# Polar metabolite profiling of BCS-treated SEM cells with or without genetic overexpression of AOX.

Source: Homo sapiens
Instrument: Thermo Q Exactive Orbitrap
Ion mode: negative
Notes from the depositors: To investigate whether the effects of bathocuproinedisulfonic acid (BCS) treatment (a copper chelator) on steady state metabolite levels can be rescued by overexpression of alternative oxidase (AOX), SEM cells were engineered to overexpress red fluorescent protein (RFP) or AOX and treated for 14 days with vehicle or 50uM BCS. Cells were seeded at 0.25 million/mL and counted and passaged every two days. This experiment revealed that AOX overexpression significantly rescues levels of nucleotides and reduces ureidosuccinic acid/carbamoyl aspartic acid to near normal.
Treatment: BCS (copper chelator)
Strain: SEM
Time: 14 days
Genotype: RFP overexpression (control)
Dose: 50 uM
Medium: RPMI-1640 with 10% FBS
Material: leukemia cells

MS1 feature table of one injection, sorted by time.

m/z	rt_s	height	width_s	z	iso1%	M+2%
143.108	771	9.1e5	345	-	-	-
115.076	771	7.7e5	34	-	-	-
167.038	771	6.1e4	48	-	-	-
93.019	772	7.6e4	107	-	-	-
312.036	774	8.3e5	14	1	14	3
356.026	774	7.9e4	12	1	18	-
117.056	775	5.6e4	317	-	-	-
579.028	777	1.1e5	11	1	17	-
544.953	777	8.2e4	20	-	-	-
316.848	777	8.1e4	28	-	-	-
160.893	778	2.4e5	36	-	-	-
183.103	778	7.9e4	320	-	-	-
543.952	780	3.1e5	18	-	-	-
240.871	780	9.0e5	32	-	-	-
238.870	780	6.1e5	31	-	-	-
521.983	780	6.0e5	17	1	12	4
162.893	780	3.5e5	31	-	-	-
242.873	780	3.4e5	29	-	-	-
239.871	780	3.3e5	31	-	-	-
164.895	780	1.4e5	33	-	-	-
137.024	780	9.2e4	318	-	-	-
271.473	780	7.9e4	17	2	30	-
421.872	780	6.2e4	22	-	-	-
159.103	780	6.0e4	317	-	-	-
234.872	781	5.1e5	29	-	-	-
545.950	781	5.6e4	17	1	31	-
237.871	781	5.5e5	33	-	-	-
349.042	781	4.8e5	15	1	13	-
236.870	781	3.3e5	32	-	-	-
229.959	781	2.4e5	24	-	-	-
159.894	781	2.4e5	31	-	-	-
158.893	781	1.2e5	36	-	-	-
156.895	783	2.0e5	31	-	-	-
161.894	783	1.3e5	34	-	-	-
318.848	784	9.6e4	31	-	-	-
189.004	785	1.1e6	11	1	7	-
112.988	785	2.3e5	9	-	-	-
315.849	786	7.4e4	32	-	-	-
208.976	786	6.2e4	12	-	-	-
347.026	788	3.2e5	14	-	-	-
129.019	794	7.6e5	64	-	-	-
121.029	794	7.0e5	23	-	-	-
105.019	794	3.8e5	33	-	-	-
112.988	794	2.4e5	11	-	-	-
215.997	797	9.5e4	17	-	-	-
112.988	803	2.6e5	8	-	-	-
163.113	806	6.0e4	317	-	-	-
231.948	811	1.5e5	14	-	-	-
233.945	811	6.2e4	11	-	-	-
258.921	813	1.1e5	250	-	-	-
229.976	814	6.3e4	72	-	-	-
115.076	816	6.9e5	23	-	-	-
80.965	816	4.1e5	59	-	-	-
112.988	816	2.4e5	8	-	-	-
345.058	816	1.9e5	9	1	16	-
153.113	816	1.5e5	20	-	-	-
86.025	816	6.2e4	311	-	-	-
105.019	817	3.7e5	16	-	-	-
155.108	817	6.7e4	317	-	-	-
302.052	819	1.0e6	9	1	11	2
342.045	819	3.4e5	11	1	13	4
240.051	819	1.5e5	9	-	-	-
185.155	819	1.5e5	335	-	-	-
237.124	819	1.3e5	318	-	-	-
364.027	820	8.6e4	10	-	-	-
141.092	820	7.4e4	320	-	-	-
121.029	822	7.2e5	67	-	-	-
289.020	823	6.8e4	12	1	20	-
93.001	823	9.8e4	323	-	-	-
201.113	823	8.9e4	318	-	-	-
105.019	826	4.0e5	84	-	-	-
112.988	826	2.8e5	9	-	-	-
168.013	830	6.8e5	247	-	-	-
112.988	833	2.6e5	23	-	-	-
71.014	833	1.4e5	320	-	-	-
127.076	833	8.6e4	323	-	-	-
99.045	836	6.4e4	321	-	-	-
347.026	842	1.6e5	17	1	12	-
369.198	842	9.0e4	14	1	14	-
129.019	845	6.6e5	17	-	-	-
195.086	845	2.2e5	22	-	-	-
205.095	845	1.5e5	22	-	-	-
235.079	845	7.1e4	22	-	-	-
183.113	847	1.2e6	22	-	-	-
131.083	847	3.8e5	20	-	-	-
178.060	847	8.0e4	22	-	-	-
138.093	848	2.0e5	18	-	-	-
379.207	848	1.1e5	12	-	-	-
182.109	848	5.8e4	17	-	-	-
127.040	854	6.3e4	320	-	-	-
272.883	859	1.2e5	31	-	-	-
116.928	864	4.0e5	37	-	-	-
194.906	865	5.0e5	45	-	-	-
195.906	865	7.6e4	44	-	-	-
115.076	873	7.7e5	76	-	-	-
254.982	873	3.9e5	13	-	-	-
112.937	873	7.2e4	16	-	-	-
112.988	881	1.9e5	5	-	-	-
121.029	887	6.3e5	6	-	-	-
115.076	898	6.2e5	8	-	-	-
214.000	898	8.3e4	191	-	-	-
254.982	899	8.7e4	14	-	-	-
121.029	904	6.6e5	14	-	-	-
112.988	904	1.9e5	5	-	-	-
115.076	907	6.9e5	9	-	-	-
166.054	907	1.9e5	318	-	-	-
238.892	907	1.0e5	17	-	-	-
105.019	913	3.4e5	16	-	-	-
170.028	913	5.7e4	312	-	-	-
411.963	915	8.1e5	17	-	-	-
413.959	915	7.2e4	17	-	-	-
121.029	915	6.8e5	20	-	-	-
412.955	916	4.3e5	17	-	-	-
213.982	916	2.5e5	22	-	-	-
378.988	916	7.0e4	17	-	-	-
90.971	921	9.7e4	309	-	-	-
80.965	923	4.0e5	87	-	-	-
112.988	924	1.7e5	5	-	-	-
444.948	929	1.1e5	18	1	18	-
129.019	930	6.0e5	42	-	-	-
112.988	930	2.3e5	6	-	-	-
141.002	932	7.1e4	14	-	-	-
121.029	934	7.1e5	22	-	-	-
335.008	934	6.7e4	23	-	-	-
93.019	934	6.5e4	120	-	-	-
112.988	935	1.6e5	5	-	-	-
80.965	940	3.7e5	11	-	-	-
135.945	940	1.2e5	305	-	-	-
351.003	940	6.9e4	15	1	10	-
112.988	943	1.5e5	8	-	-	-
80.965	944	3.8e5	45	-	-	-
406.903	946	1.2e5	138	1	24	-
271.987	948	8.2e4	12	-	-	-
112.988	952	2.0e5	5	-	-	-
232.925	954	1.1e5	201	-	-	-
363.977	960	6.8e4	17	-	-	-
154.947	969	1.7e5	266	-	-	-
112.988	969	1.6e5	6	-	-	-
121.029	979	6.7e5	47	-	-	-
172.958	979	5.4e5	266	-	-	-
156.943	983	7.3e4	204	-	-	-
110.025	985	3.2e5	446	1	5	-
112.988	985	1.7e5	17	-	-	-
328.925	993	1.6e5	164	1	17	-
115.076	994	7.2e5	148	-	-	-
80.965	994	3.7e5	9	-	-	-
250.948	996	1.1e5	143	-	-	-
129.019	997	5.2e5	19	-	-	-
121.029	999	7.1e5	36	-	-	-
199.098	999	8.0e4	317	-	-	-
93.019	999	6.0e4	22	-	-	-
173.958	999	5.9e4	224	-	-	-
93.019	1008	6.5e4	12	-	-	-
129.019	1011	4.6e5	6	-	-	-
112.988	1013	1.4e5	6	-	-	-
314.886	1015	7.4e4	143	-	-	-
335.017	1016	1.0e5	109	-	-	-
110.025	1024	3.5e5	149	-	-	-
180.958	1024	5.6e4	196	-	-	-
172.970	1030	9.2e4	123	-	-	-
112.988	1032	1.5e5	17	-	-	-
121.029	1035	6.9e5	8	-	-	-
254.919	1035	7.6e4	78	-	-	-
154.960	1040	6.3e4	126	-	-	-
121.029	1041	6.5e5	12	-	-	-
396.961	1044	7.1e4	34	-	-	-
94.993	1046	2.1e5	111	-	-	-
394.965	1047	7.8e5	32	1	14	-
204.913	1047	7.7e4	81	-	-	-
112.988	1049	1.5e5	12	-	-	-
244.906	1053	7.4e4	40	-	-	-
121.029	1054	6.4e5	83	-	-	-
310.878	1054	7.5e4	12	-	-	-
350.870	1055	5.8e4	10	-	-	-
129.019	1055	4.9e5	12	-	-	-
109.041	1058	6.0e4	315	-	-	-
80.965	1061	3.7e5	179	-	-	-
99.009	1061	3.5e5	55	-	-	-
895.705	1061	7.3e4	8	-	-	-
124.001	1063	1.1e5	8	-	-	-
114.020	1063	1.0e5	324	-	-	-
112.999	1063	5.9e4	318	-	-	-
162.952	1066	2.2e5	7	-	-	-
129.031	1066	1.5e5	336	-	-	-
74.962	1066	7.5e4	7	-	-	-
222.915	1066	7.4e4	6	-	-	-
188.930	1067	1.7e5	6	-	-	-
96.977	1067	1.1e5	327	-	-	-
200.957	1067	9.7e4	12	-	-	-
229.026	1067	9.3e4	3	-	-	-
120.972	1067	8.7e4	45	-	-	-
350.870	1067	5.6e4	6	-	-	-
188.948	1069	1.7e5	7	-	-	-
266.929	1069	1.6e5	7	-	-	-
242.947	1069	1.3e5	4	-	-	-
127.004	1069	1.3e5	7	-	-	-
185.976	1069	1.0e5	9	-	-	-
100.001	1069	8.6e4	4	-	-	-
191.950	1069	7.8e4	6	-	-	-
348.911	1069	6.9e4	7	-	-	-
